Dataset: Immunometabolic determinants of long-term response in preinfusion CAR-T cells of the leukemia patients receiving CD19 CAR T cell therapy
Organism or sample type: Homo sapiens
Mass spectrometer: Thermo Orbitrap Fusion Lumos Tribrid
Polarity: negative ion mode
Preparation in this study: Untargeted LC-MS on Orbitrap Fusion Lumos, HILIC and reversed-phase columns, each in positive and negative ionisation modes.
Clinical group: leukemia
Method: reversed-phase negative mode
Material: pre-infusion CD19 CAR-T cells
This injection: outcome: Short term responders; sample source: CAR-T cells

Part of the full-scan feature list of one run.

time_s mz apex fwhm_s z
10 123.0089 5.3e4 43 -
12 112.9994 3.5e5 27 -
12 131.0351 9.2e4 51 -
12 149.0246 6.2e4 38 -
12 159.0665 5.1e4 50 -
13 117.9288 1.8e5 6 -
13 521.7740 1.3e5 22 -
13 202.4727 1.1e5 6 -
13 201.6820 1.0e5 2 -
13 454.7892 5.5e4 14 -
13 667.7051 5.4e4 13 1
13 443.7579 4.6e4 13 -
14 202.0612 2.8e5 4 -
14 128.0355 1.1e5 52 -
14 202.0549 9.2e4 8 -
14 111.0201 1.2e5 17 -
15 202.1026 9.6e4 4 -
15 129.0195 9.0e4 51 -
16 134.8655 3.2e5 16 -
16 202.0485 7.6e4 3 -
16 656.7155 5.8e4 23 -
16 452.7903 4.8e4 11 -
16 570.7144 4.7e4 23 -
16 420.7897 4.7e4 11 -
16 202.0580 2.1e5 5 -
16 455.7873 1.1e5 28 -
16 136.8631 1.1e5 16 -
16 297.8274 1.0e5 22 -
16 145.0508 7.9e4 50 -
16 137.0358 6.9e4 51 -
16 601.7179 6.1e4 12 -
17 290.8538 1.3e5 33 1
17 170.8712 5.8e4 12 -
17 494.7901 5.6e4 23 1
17 466.7945 5.6e4 23 -
17 511.7923 4.5e4 20 -
17 457.7837 4.5e4 33 -
18 117.9288 2.8e5 5 -
18 123.9465 2.7e5 7 -
18 496.7891 8.0e4 31 -
18 115.9208 6.8e4 8 -
20 202.4737 1.3e5 2 -
20 202.0517 1.1e5 3 -
20 202.1027 8.5e4 3 -
20 202.0993 8.4e4 3 -
22 102.9489 2.2e5 22 -
24 114.9342 1.2e5 12 -
24 117.0194 9.8e4 51 -
25 202.0963 1.7e5 3 -
25 202.0580 1.5e5 3 -
25 202.4736 9.1e4 3 -
25 201.6862 7.2e4 5 -
27 197.9033 2.5e5 25 -
27 118.9269 1.1e5 8 -
28 123.9466 2.8e5 6 -
28 159.8603 6.5e4 22 -
28 492.7712 4.6e4 22 -
29 227.8944 3.0e5 25 -
29 239.9030 2.0e5 28 -
29 202.0606 1.9e5 7 -
29 125.8733 1.7e5 21 -
29 375.8437 1.3e5 32 -
29 127.8703 1.1e5 21 -
29 157.8632 1.1e5 20 -
29 407.7814 9.8e4 24 -
29 615.7118 8.7e4 13 1
29 160.8929 8.5e4 29 -
29 137.8992 8.3e4 25 -
29 159.8940 8.1e4 28 -
29 122.8943 8.0e4 22 -
29 306.8592 7.4e4 24 -
29 202.0458 7.3e4 3 -
29 395.7808 6.9e4 22 -
29 156.8950 6.5e4 38 -
29 190.8888 6.4e4 38 -
29 223.9020 6.3e4 25 -
29 566.7716 5.4e4 22 -
29 201.3519 5.4e4 3 -
29 187.8892 5.3e4 36 -
29 308.8569 5.0e4 13 -
29 274.8589 4.9e4 30 -
29 202.8096 4.9e4 4 -
29 217.8608 4.8e4 9 -
29 465.7870 4.6e4 14 -
29 246.8639 4.4e4 36 -
30 202.0531 7.0e4 3 -
32 112.9857 3.0e5 30 -
32 112.9993 2.7e5 15 -
32 199.9004 7.9e4 25 -
32 201.6856 6.4e4 3 -
33 202.0611 2.1e5 4 -
36 118.9269 1.4e5 9 -
37 114.9342 2.1e5 14 -
37 116.9322 5.3e4 18 -
39 202.0931 2.5e5 5 -
39 309.8566 2.2e5 22 -
39 420.8413 2.2e5 20 1
39 469.7812 2.1e5 23 -
39 378.7785 1.8e5 14 -
39 132.9236 1.4e5 9 -
39 350.8585 1.2e5 22 -
39 342.8250 8.9e4 22 -
39 278.8532 8.7e4 13 -
39 356.8306 7.0e4 13 -
39 257.9137 6.9e4 25 -
39 502.7804 6.0e4 21 -
39 324.8588 5.7e4 21 -
39 174.8640 4.8e4 19 -
39 217.8610 4.7e4 10 -
40 202.0900 3.3e5 6 -
40 500.7846 1.6e5 21 -
40 126.9051 1.5e5 11 -
40 202.0962 1.5e5 4 -
40 111.0201 1.1e5 33 -
40 446.7660 6.7e4 9 -
40 171.9106 5.0e4 32 -
40 162.8937 1.0e5 39 -
40 161.0458 1.0e5 46 -
40 242.8874 7.5e4 21 -
40 224.9213 5.7e4 21 -
40 348.8595 5.2e4 30 -
41 112.9857 3.4e5 9 -
41 233.9309 2.6e5 30 -
41 135.9021 2.6e5 25 -
41 217.8655 2.6e5 22 -
41 100.9337 2.5e5 13 -
41 252.9163 2.2e5 23 -
41 205.8390 1.9e5 9 -
41 216.8536 1.3e5 15 -
41 205.9352 1.1e5 25 -
41 163.8976 9.9e4 14 -
41 285.9086 8.5e4 28 -
41 311.8520 8.1e4 22 -
41 329.8385 6.8e4 10 -
41 143.9356 6.8e4 28 -
41 197.8087 6.7e4 8 -
41 241.8922 6.2e4 23 -
41 163.9415 5.9e4 26 -
41 259.8560 5.8e4 21 -
41 173.8715 5.1e4 15 -
41 209.8333 5.0e4 10 -
41 251.8222 4.9e4 14 -
42 101.9412 1.3e5 26 -
42 195.8114 5.1e4 6 -
43 198.9374 8.5e4 26 -
44 207.0505 4.9e4 46 -
45 230.9090 3.0e5 6 1
45 114.9342 2.6e5 12 -
45 466.8342 2.6e5 6 -
45 421.8376 1.4e5 6 1
45 246.8865 1.2e5 5 -
45 119.9076 9.2e4 14 -
45 482.8117 8.8e4 6 -
45 175.9688 8.5e4 6 -
45 308.9054 8.1e4 6 -
45 201.6819 8.0e4 5 -
45 291.8837 7.9e4 6 -
45 273.9110 7.0e4 5 -
45 130.9367 6.2e4 13 -
45 147.9471 5.9e4 14 -
45 304.9092 3.5e5 6 1
45 112.9994 2.4e5 5 1
45 148.9500 1.2e5 6 -
45 150.9471 5.4e4 6 -
45 174.9265 5.4e4 16 -
46 121.0445 9.1e4 50 -
46 156.9631 6.7e4 6 -
47 184.9036 8.8e4 6 -
47 231.9165 5.4e4 6 -
47 500.9204 5.1e4 5 -
47 317.9173 4.4e4 5 -
47 344.8899 4.5e4 4 -
48 402.9170 2.9e5 5 1
48 386.9396 2.7e5 5 1
48 405.8643 2.1e5 5 1
48 289.9492 1.6e5 5 -
48 418.8915 1.4e5 5 -
48 503.8672 1.1e5 5 1
48 519.8447 1.0e5 5 1
48 347.8367 9.2e4 5 -
48 420.8896 8.8e4 5 -
48 298.8841 7.9e4 5 1
48 290.9490 7.7e4 5 -
48 375.8315 7.3e4 6 -
48 246.9598 7.1e4 5 -
48 262.9303 7.0e4 5 -
48 516.8973 6.9e4 6 1
48 535.8197 6.5e4 5 -
48 434.8670 6.4e4 5 1
48 467.8357 6.2e4 6 -
48 264.9275 6.0e4 4 -
48 314.8614 5.1e4 5 -
48 537.8172 4.8e4 5 -
48 391.8091 4.8e4 6 -
48 206.9720 3.3e5 7 -
48 178.9781 3.2e5 7 -
48 132.9236 2.4e5 9 -
48 146.9614 1.7e5 7 -
48 134.8948 1.6e5 14 -
48 131.9846 1.1e5 7 -
48 160.9828 6.0e4 6 -
48 136.8918 5.1e4 13 -
49 343.8940 2.7e5 3 -
49 457.8744 1.7e5 2 -
49 340.9465 1.3e5 2 -
49 356.9244 1.2e5 2 -
49 102.9888 1.1e5 7 -
49 473.8517 9.9e4 2 -
49 489.8251 7.2e4 2 -
49 534.8221 6.4e4 6 -
49 116.9330 6.3e4 2 -
49 341.9479 5.5e4 2 -
49 459.8721 4.9e4 4 -
49 359.8720 4.9e4 2 -
49 252.8909 4.7e4 3 -
49 100.9337 2.2e5 3 -
49 408.9344 1.9e5 2 -
49 298.8966 4.9e4 2 -
49 162.0423 4.5e4 48 -
50 411.8815 3.1e5 2 -
50 310.9314 3.1e5 2 -
50 184.9164 2.5e5 3 -
50 420.8417 2.0e5 3 -
50 488.8291 1.8e5 2 -
50 479.8688 1.7e5 2 -
50 200.9671 1.6e5 5 -
50 328.9043 1.6e5 2 -
50 258.9160 1.5e5 4 -
50 202.4719 1.3e5 2 -
50 303.9135 1.2e5 3 -
50 367.9069 7.7e4 3 -
50 478.8483 3.5e5 2 -
50 575.8637 3.5e5 2 -
50 718.8560 3.4e5 2 -
50 546.8361 3.2e5 2 -
50 711.8389 3.1e5 2 -
50 501.8634 3.1e5 2 -
50 838.8538 2.9e5 3 -
50 326.9037 2.5e5 3 -
50 433.8759 2.5e5 3 -
50 462.8791 2.4e5 2 -
50 598.8543 2.4e5 3 -
50 614.8237 2.2e5 2 -
50 747.8710 2.2e5 2 -
50 854.8313 2.1e5 2 -
50 530.8665 2.1e5 3 -
50 569.8509 2.1e5 2 -
50 779.8248 2.0e5 4 -
50 886.7743 1.7e5 4 -
50 637.8384 1.6e5 4 -
50 954.7614 1.5e5 3 -
50 713.8771 1.5e5 3 -
50 682.8114 1.5e5 3 -
50 802.8168 1.4e5 3 -
50 734.8290 1.4e5 3 -
50 297.9008 1.4e5 3 -
50 818.7874 1.2e5 3 -
50 320.8877 1.1e5 8 -
50 129.9759 8.2e4 2 -
51 781.8639 2.3e5 2 -
51 815.8581 1.7e5 2 -
51 755.8588 1.3e5 3 -
52 290.9344 1.0e5 10 -
53 156.9757 1.4e5 4 -
53 116.0354 5.3e4 51 -
53 1178.1259 3.3e5 3 -
53 951.8344 3.1e5 3 -
53 1013.8012 2.9e5 2 1
53 470.8965 2.9e5 4 -
53 654.8707 2.4e5 4 -
53 450.9079 2.1e5 3 -
53 112.9901 2.1e5 2 -
53 805.8252 2.1e5 4 -
53 1093.7941 2.0e5 3 -
53 839.8182 2.0e5 3 -
53 1042.8184 1.9e5 4 -
53 946.8122 1.9e5 2 -
53 967.8057 1.8e5 2 -
53 722.8586 1.7e5 3 -
53 923.8214 1.7e5 2 -
53 737.8369 1.7e5 3 -
53 623.3945 1.7e5 2 -
53 1177.7671 1.4e5 3 -
53 448.8924 1.4e5 3 -
53 402.9109 1.2e5 3 -
53 161.0459 1.2e5 5 -
53 831.8333 1.1e5 3 -
53 358.9226 1.1e5 4 -
54 733.8622 3.6e5 2 -
54 1318.7457 3.5e5 2 1
54 1269.2789 3.4e5 3 -
54 1250.7572 3.2e5 4 -
54 1472.7410 3.1e5 3 -
54 1206.4483 3.0e5 2 -
54 1438.7423 3.0e5 2 -
54 688.8351 2.9e5 5 -
54 1371.2598 2.8e5 2 -
54 1342.0882 2.8e5 2 -
54 1279.4240 2.5e5 2 -
54 1432.7392 2.5e5 3 -
54 586.8832 2.1e5 4 -
54 518.8954 2.0e5 4 -
54 809.3371 1.9e5 2 -
54 122.0249 1.3e5 54 -
55 855.8343 2.4e5 2 -
55 824.8108 1.9e5 3 -
55 128.9599 1.7e5 5 -
55 127.0151 1.6e5 17 -
56 126.9052 1.5e5 11 -
56 318.8512 3.1e5 3 -
56 342.8745 3.0e5 7 -
57 556.7239 2.6e5 3 -
57 438.8113 2.3e5 3 -
57 378.8075 2.0e5 4 -
57 514.7595 1.9e5 3 -
58 440.7206 3.5e5 2 -
58 450.7109 3.4e5 2 -
58 439.7219 3.3e5 2 -
58 510.6669 2.4e5 2 -
58 366.7606 3.6e5 3 -
58 344.7788 3.6e5 2 -
58 297.0474 3.5e5 3 -
58 610.6412 3.3e5 3 -
58 554.6805 3.2e5 3 -
58 416.7814 3.2e5 3 -
58 140.0122 3.2e5 3 -
58 108.9023 3.2e5 3 -
58 444.7222 3.1e5 3 -
58 441.7431 3.0e5 2 -
58 506.7225 2.9e5 2 -
58 612.6391 2.8e5 3 -
58 434.7692 2.8e5 3 -
58 510.7165 2.8e5 2 -
58 110.8993 2.8e5 2 -
58 288.8173 2.7e5 2 -
58 415.0101 2.7e5 2 -
58 670.5981 2.5e5 2 -
58 650.6613 2.5e5 2 -
58 586.6632 2.4e5 2 -
58 592.7023 2.4e5 3 -
58 286.8201 2.3e5 2 -
58 668.6007 2.3e5 3 -
58 492.7279 2.2e5 3 -
58 356.7781 2.2e5 3 -
58 402.7375 2.2e5 2 -
58 590.7051 2.1e5 2 -
58 348.7734 2.1e5 2 -
58 488.7175 1.8e5 3 -
58 428.7611 1.8e5 2 -
58 546.6761 1.6e5 2 -
58 217.0301 1.6e5 5 -
58 336.8183 1.3e5 3 -
59 145.0624 3.4e5 3 -
59 534.7435 3.4e5 3 -
59 454.8033 3.3e5 3 -
59 296.8700 2.7e5 5 -
59 357.0515 2.3e5 4 -
59 168.0438 2.2e5 3 -
59 258.8742 2.1e5 4 -
59 594.7474 1.9e5 3 -
59 117.9291 1.2e5 4 -
60 572.7654 8.7e4 3 -
60 574.7624 7.1e4 3 -
60 478.8296 3.2e5 3 -
60 204.0040 2.7e5 2 -
60 225.9874 2.7e5 2 -
60 536.7885 2.6e5 3 -
60 140.0124 2.1e5 2 -
60 514.8065 2.0e5 3 -
60 252.9061 1.8e5 6 -
60 598.7891 1.6e5 3 -
60 345.9468 1.4e5 2 -
60 168.0284 1.2e5 2 -
60 232.9030 1.2e5 6 -
60 656.7484 1.2e5 3 -
60 170.8488 1.1e5 7 -
60 259.0231 1.0e5 6 -
60 358.8707 1.0e5 3 -
60 156.9331 1.0e5 2 -
60 634.7664 8.5e4 5 -
60 398.8188 7.6e4 2 -
60 280.0369 7.0e4 3 -
60 538.7866 5.9e4 4 -
60 412.8185 5.5e4 2 -
61 266.0056 3.2e5 3 -
61 121.0449 1.4e5 3 -
61 221.0532 1.1e5 4 -
61 718.7475 9.9e4 3 -
61 102.0564 7.0e4 3 -
61 576.8071 3.2e5 3 -
61 412.8837 2.8e5 3 -
61 554.8246 2.5e5 3 -
61 261.8060 2.3e5 5 -
61 696.7664 2.2e5 2 -
61 592.9825 1.9e5 3 -
61 181.0724 1.9e5 4 -
61 379.0871 1.9e5 3 -
61 158.9260 1.8e5 5 -
61 242.0805 1.8e5 3 -
61 127.8707 1.6e5 3 -
